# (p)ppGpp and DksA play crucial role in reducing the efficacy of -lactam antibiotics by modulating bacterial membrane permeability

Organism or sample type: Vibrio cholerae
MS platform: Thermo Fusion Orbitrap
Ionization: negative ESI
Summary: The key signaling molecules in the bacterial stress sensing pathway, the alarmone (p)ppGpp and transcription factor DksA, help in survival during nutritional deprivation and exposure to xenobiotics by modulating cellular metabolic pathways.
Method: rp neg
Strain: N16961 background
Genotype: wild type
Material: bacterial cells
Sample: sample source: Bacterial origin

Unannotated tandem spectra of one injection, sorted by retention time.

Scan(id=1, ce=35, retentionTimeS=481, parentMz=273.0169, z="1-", ions=[
    (56.902,16),
    (61.988,33),
    (62.091,16),
    (92.995,16),
    (122.956,17),
    (128.995,31),
    (149.001,26),
    (169.008,100),
    (189.014,30)
])

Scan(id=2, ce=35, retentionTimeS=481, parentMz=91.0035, ions=[
    (53.999,76),
    (55.233,74),
    (56.382,85),
    (69.591,89),
    (69.800,86),
    (69.803,73),
    (78.023,100)
])

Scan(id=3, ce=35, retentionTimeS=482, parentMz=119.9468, ions=[
    (61.988,100),
    (88.789,6),
    (89.126,5),
    (90.367,5),
    (99.674,5),
    (106.475,5),
    (113.026,6),
    (114.567,6)
])

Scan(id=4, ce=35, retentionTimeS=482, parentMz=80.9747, ions=[
    (52.158,90),
    (54.325,81),
    (56.382,83),
    (56.676,82),
    (61.592,81),
    (62.423,89),
    (69.508,100),
    (71.768,87),
    (74.540,89),
    (75.430,87),
    (77.820,93),
    (78.894,86)
])

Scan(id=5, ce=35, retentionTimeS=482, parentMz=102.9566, ions=[
    (61.087,84),
    (69.889,100),
    (77.962,73),
    (99.048,81)
])

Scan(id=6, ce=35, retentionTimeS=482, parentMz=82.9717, ions=[
    (52.841,86),
    (55.220,91),
    (58.251,99),
    (61.969,96),
    (61.981,79),
    (64.752,87),
    (66.415,100)
])

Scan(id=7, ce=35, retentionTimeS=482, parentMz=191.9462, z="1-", ions=[
    (61.988,100),
    (73.976,9),
    (81.107,12),
    (102.948,15),
    (103.949,15),
    (125.084,9),
    (170.107,11)
])

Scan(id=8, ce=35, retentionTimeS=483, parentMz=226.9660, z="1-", ions=[
    (62.028,11),
    (67.038,16),
    (72.991,12),
    (92.996,64),
    (94.000,11),
    (102.988,48),
    (121.952,11),
    (130.983,100),
    (139.112,13),
    (142.992,66),
    (149.989,13),
    (158.978,30),
    (162.998,32)
])

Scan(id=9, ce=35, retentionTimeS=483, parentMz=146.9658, ions=[
    (61.988,100)
])

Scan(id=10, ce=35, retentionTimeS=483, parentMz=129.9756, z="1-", ions=[
    (61.988,100)
])

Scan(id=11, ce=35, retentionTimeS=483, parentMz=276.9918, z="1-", ions=[
    (61.988,4),
    (192.989,100),
    (212.995,5)
])

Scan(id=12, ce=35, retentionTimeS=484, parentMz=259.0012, ions=[
    (58.959,23),
    (61.988,18),
    (100.933,6),
    (102.948,100),
    (146.938,51),
    (154.992,50),
    (174.998,31),
    (195.005,6),
    (236.229,6)
])

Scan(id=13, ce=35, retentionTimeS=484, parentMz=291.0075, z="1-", ions=[
    (61.898,5),
    (61.988,13),
    (92.995,9),
    (116.048,5),
    (116.995,35),
    (164.941,5),
    (166.992,66),
    (182.987,8),
    (186.999,100),
    (207.005,33),
    (209.230,5),
    (211.225,5),
    (227.012,7),
    (250.849,5)
])

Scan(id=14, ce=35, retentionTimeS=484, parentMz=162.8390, ions=[
    (61.988,28),
    (118.992,57),
    (120.135,29),
    (136.031,26),
    (162.839,100)
])

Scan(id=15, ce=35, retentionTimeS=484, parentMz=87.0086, ions=[
    (53.053,84),
    (56.904,89),
    (61.489,94),
    (63.703,79),
    (67.641,76),
    (68.517,89),
    (68.623,77),
    (71.550,100)
])

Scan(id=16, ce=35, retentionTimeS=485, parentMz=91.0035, ions=[
    (55.683,85),
    (76.441,100),
    (79.607,82),
    (80.335,93),
    (87.146,87)
])

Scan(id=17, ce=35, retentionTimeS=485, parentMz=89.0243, ions=[
    (50.937,15),
    (52.340,14),
    (57.482,16),
    (64.105,15),
    (70.260,14),
    (83.896,14),
    (89.024,100)
])

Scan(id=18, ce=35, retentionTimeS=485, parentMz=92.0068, ions=[
    (60.226,83),
    (61.698,100),
    (64.870,81),
    (67.549,85),
    (70.884,79),
    (71.199,83),
    (71.832,93),
    (90.228,93)
])

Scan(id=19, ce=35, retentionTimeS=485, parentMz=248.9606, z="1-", ions=[
    (92.919,16),
    (95.875,5),
    (110.949,4),
    (112.985,100),
    (136.909,17)
])

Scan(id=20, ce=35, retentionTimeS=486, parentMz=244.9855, ions=[
    (57.965,10),
    (61.037,7),
    (61.988,10),
    (68.995,17),
    (101.136,8),
    (132.166,8),
    (141.063,8),
    (180.989,100),
    (204.989,24),
    (211.082,9),
    (211.753,9)
])

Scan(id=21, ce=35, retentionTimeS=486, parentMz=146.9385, ions=[
    (61.988,100)
])

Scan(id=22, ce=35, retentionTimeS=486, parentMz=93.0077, ions=[
    (52.434,100),
    (54.108,81),
    (57.624,81),
    (76.658,78),
    (76.677,94),
    (79.127,77)
])

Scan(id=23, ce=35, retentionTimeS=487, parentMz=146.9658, ions=[
    (61.988,100)
])

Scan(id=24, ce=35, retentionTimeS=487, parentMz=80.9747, ions=[
    (54.799,100),
    (58.850,79),
    (59.191,74),
    (64.973,74),
    (67.603,78),
    (70.702,92),
    (70.969,89)
])

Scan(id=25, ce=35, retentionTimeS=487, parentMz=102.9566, ions=[
    (52.465,81),
    (57.166,75),
    (59.355,86),
    (59.726,100),
    (66.573,93),
    (83.559,78),
    (87.716,90),
    (88.997,76),
    (92.377,76),
    (92.539,82),
    (100.526,77)
])

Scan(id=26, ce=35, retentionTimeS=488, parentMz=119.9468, ions=[
    (52.294,5),
    (61.988,100),
    (64.789,5),
    (70.870,6),
    (77.848,5),
    (80.566,6),
    (85.749,6),
    (90.527,6),
    (105.526,7)
])

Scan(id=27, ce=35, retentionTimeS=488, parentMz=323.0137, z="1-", ions=[
    (50.975,11),
    (55.890,11),
    (56.925,12),
    (57.907,9),
    (61.988,66),
    (87.924,10),
    (102.956,12),
    (109.144,11),
    (119.946,31),
    (128.995,11),
    (178.992,100),
    (198.999,100),
    (219.006,23),
    (264.293,11)
])

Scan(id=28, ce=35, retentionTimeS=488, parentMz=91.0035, ions=[
    (50.696,100),
    (54.522,100),
    (69.830,96),
    (70.059,89),
    (74.068,85),
    (77.833,79),
    (78.160,98),
    (79.567,81)
])

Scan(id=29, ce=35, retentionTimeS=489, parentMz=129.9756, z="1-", ions=[
    (61.988,100)
])

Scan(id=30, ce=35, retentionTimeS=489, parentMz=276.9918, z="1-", ions=[
    (192.989,100),
    (212.996,6)
])

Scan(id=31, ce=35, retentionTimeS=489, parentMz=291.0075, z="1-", ions=[
    (61.988,11),
    (73.998,5),
    (92.995,7),
    (100.122,4),
    (106.995,5),
    (116.996,36),
    (166.992,63),
    (186.998,100),
    (195.113,5),
    (207.005,27),
    (210.982,6),
    (227.012,5),
    (262.280,5),
    (286.909,5)
])

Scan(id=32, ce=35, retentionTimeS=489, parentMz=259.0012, ions=[
    (58.959,17),
    (61.988,18),
    (95.029,7),
    (102.949,100),
    (104.995,7),
    (146.938,75),
    (146.961,6),
    (154.992,86),
    (157.166,6),
    (174.999,34),
    (179.021,8),
    (182.121,6),
    (187.173,7),
    (224.928,6)
])

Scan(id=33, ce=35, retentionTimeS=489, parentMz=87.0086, ions=[
    (59.380,83),
    (64.334,100),
    (65.272,87),
    (69.077,91)
])

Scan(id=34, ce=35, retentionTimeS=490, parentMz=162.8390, ions=[
    (51.907,34),
    (55.898,37),
    (61.988,38),
    (74.038,30),
    (111.982,28),
    (118.992,81),
    (132.013,36),
    (162.839,100)
])

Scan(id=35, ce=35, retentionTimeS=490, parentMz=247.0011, ions=[
    (61.988,15),
    (90.924,18),
    (90.995,15),
    (92.995,100),
    (94.995,64),
    (113.002,29),
    (149.974,19),
    (149.981,22),
    (149.989,14),
    (150.004,18),
    (150.012,19),
    (176.997,65)
])

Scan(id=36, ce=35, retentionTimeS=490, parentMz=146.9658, ions=[
    (61.988,100)
])

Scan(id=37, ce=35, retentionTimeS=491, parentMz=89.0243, ions=[
    (51.204,15),
    (78.014,14),
    (89.024,100)
])

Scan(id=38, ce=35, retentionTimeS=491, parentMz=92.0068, ions=[
    (55.178,80),
    (57.357,84),
    (57.604,97),
    (60.372,97),
    (60.478,100),
    (61.071,85),
    (62.237,77),
    (71.344,83),
    (84.578,95),
    (88.276,84)
])

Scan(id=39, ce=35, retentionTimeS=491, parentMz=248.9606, ions=[
    (92.920,14),
    (112.985,100),
    (116.995,5),
    (136.909,11)
])

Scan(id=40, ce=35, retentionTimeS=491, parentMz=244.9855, ions=[
    (61.988,18),
    (68.995,14),
    (72.979,8),
    (77.936,8),
    (81.932,8),
    (180.989,100),
    (204.989,23),
    (225.909,9)
])

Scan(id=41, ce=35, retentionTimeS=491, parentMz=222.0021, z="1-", ions=[
    (61.988,24),
    (93.034,97),
    (101.941,19),
    (137.024,100),
    (145.931,6)
])

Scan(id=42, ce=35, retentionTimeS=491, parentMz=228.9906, ions=[
    (68.995,66),
    (92.928,29),
    (92.995,86),
    (112.985,100),
    (132.981,17),
    (142.992,29),
    (182.988,15),
    (214.085,13)
])

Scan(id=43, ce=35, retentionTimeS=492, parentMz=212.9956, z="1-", ions=[
    (50.672,32),
    (55.423,33),
    (57.858,35),
    (78.329,33),
    (106.521,30),
    (106.673,32),
    (153.471,33),
    (168.989,46),
    (192.989,100)
])

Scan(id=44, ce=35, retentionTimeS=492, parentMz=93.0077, ions=[
    (51.999,91),
    (56.053,90),
    (64.933,92),
    (89.911,100)
])

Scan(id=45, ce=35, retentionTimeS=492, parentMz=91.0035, ions=[
    (50.003,82),
    (51.617,87),
    (54.430,100),
    (57.748,92),
    (65.137,83),
    (66.809,81),
    (82.130,87),
    (82.157,91),
    (85.150,87)
])

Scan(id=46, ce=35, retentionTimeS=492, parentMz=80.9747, ions=[
    (52.387,97),
    (67.195,100)
])

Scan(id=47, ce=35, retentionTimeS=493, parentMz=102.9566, ions=[
    (57.711,82),
    (62.133,86),
    (62.262,89),
    (64.565,79),
    (82.135,77),
    (84.840,85),
    (93.458,77),
    (96.123,100),
    (101.110,75)
])

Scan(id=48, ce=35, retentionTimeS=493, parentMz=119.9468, ions=[
    (50.056,5),
    (55.909,5),
    (61.988,100),
    (68.959,5)
])

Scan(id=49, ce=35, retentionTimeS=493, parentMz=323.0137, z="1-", ions=[
    (61.988,37),
    (102.957,13),
    (119.946,26),
    (128.995,11),
    (129.975,8),
    (158.131,8),
    (178.992,100),
    (192.989,14),
    (198.999,92),
    (219.005,47),
    (239.011,18),
    (240.161,8),
    (263.935,8),
    (269.076,9)
])

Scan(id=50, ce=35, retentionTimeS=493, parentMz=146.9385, ions=[
    (61.988,100)
])

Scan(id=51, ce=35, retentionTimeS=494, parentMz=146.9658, ions=[
    (61.988,100)
])

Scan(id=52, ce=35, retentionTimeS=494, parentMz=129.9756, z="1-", ions=[
    (61.988,100)
])

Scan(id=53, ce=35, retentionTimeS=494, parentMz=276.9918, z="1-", ions=[
    (61.988,4),
    (170.987,5),
    (192.989,100),
    (212.995,11)
])

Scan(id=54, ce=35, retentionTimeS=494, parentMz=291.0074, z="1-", ions=[
    (61.988,10),
    (70.073,4),
    (92.995,5),
    (116.995,35),
    (157.846,6),
    (163.077,4),
    (166.992,63),
    (182.987,5),
    (186.998,100),
    (207.005,29),
    (226.896,5)
])

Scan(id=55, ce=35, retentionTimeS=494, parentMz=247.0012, ions=[
    (61.988,12),
    (68.995,20),
    (92.995,100),
    (94.994,55),
    (95.112,12),
    (107.100,13),
    (113.002,24),
    (140.003,13),
    (147.171,11),
    (173.945,12),
    (176.998,72),
    (195.886,11),
    (242.025,12)
])

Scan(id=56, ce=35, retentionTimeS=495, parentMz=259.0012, ions=[
    (58.959,27),
    (61.988,13),
    (102.949,100),
    (116.928,6),
    (128.080,7),
    (146.938,59),
    (154.992,69),
    (170.987,8),
    (174.998,40),
    (184.957,7),
    (195.005,6),
    (198.982,6),
    (212.083,6),
    (218.989,6)
])

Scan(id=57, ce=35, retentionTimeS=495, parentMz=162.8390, ions=[
    (61.988,45),
    (72.909,36),
    (75.015,30),
    (118.992,61),
    (162.839,100)
])

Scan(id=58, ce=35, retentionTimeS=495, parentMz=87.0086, ions=[
    (55.855,98),
    (58.418,100),
    (75.366,94),
    (75.667,91)
])

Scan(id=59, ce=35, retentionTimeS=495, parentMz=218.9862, ions=[
    (105.092,51),
    (154.036,41),
    (154.947,100),
    (166.005,38),
    (195.901,39),
    (218.986,70)
])

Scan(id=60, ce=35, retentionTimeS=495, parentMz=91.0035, ions=[
    (60.379,93),
    (61.201,100),
    (64.310,95),
    (65.993,99),
    (80.014,80),
    (84.539,90)
])
